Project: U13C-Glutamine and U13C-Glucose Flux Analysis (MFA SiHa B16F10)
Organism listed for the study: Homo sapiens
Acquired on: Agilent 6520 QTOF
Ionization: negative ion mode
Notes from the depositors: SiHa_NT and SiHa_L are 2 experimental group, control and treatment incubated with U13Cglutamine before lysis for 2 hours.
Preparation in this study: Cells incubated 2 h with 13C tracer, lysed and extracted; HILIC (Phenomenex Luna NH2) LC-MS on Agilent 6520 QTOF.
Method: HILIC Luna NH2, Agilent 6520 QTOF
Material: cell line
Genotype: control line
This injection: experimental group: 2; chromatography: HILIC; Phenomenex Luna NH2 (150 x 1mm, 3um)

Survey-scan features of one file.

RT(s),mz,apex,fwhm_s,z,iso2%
643,635.211,1.4e3,10,-,-
643,502.935,1.2e3,24,-,-
643,344.934,1.2e3,13,-,-
644,129.048,1.9e3,6,-,-
644,221.052,1.6e3,10,-,-
645,258.048,2.7e3,39,-,-
645,550.947,2.6e3,7,-,-
645,402.978,2.4e3,15,-,-
645,198.972,2.3e3,46,-,-
645,282.973,1.4e3,17,-,-
645,339.042,1.2e3,15,-,-
646,386.943,3.3e3,24,-,-
646,320.972,3.1e3,21,-,-
646,468.944,2.8e3,14,-,-
646,364.979,2.4e3,38,-,-
646,304.939,2.2e3,17,-,-
646,470.946,1.3e3,18,-,-
646,628.884,1.3e3,5,-,-
647,422.053,2.0e3,40,-,-
647,388.944,1.5e3,17,-,-
647,610.948,1.2e3,5,-,-
648,340.051,2.4e3,43,-,-
648,258.984,2.0e3,9,-,-
648,152.996,1.9e3,16,-,-
648,590.935,1.9e3,6,-,-
648,446.978,1.8e3,63,-,-
648,480.954,1.5e3,18,-,-
648,552.946,1.3e3,24,-,-
650,626.913,1.7e3,7,-,-
650,764.843,1.2e3,11,-,-
650,650.880,1.2e3,8,-,-
651,522.945,3.6e3,15,-,-
651,692.941,1.5e3,5,-,-
651,744.866,1.2e3,10,-,-
652,220.065,1.7e3,25,-,-
652,672.930,1.3e3,10,-,-
653,806.962,1.7e3,8,-,-
653,672.940,1.5e3,19,-,-
653,852.869,1.3e3,5,-,-
654,493.992,2.1e3,14,-,-
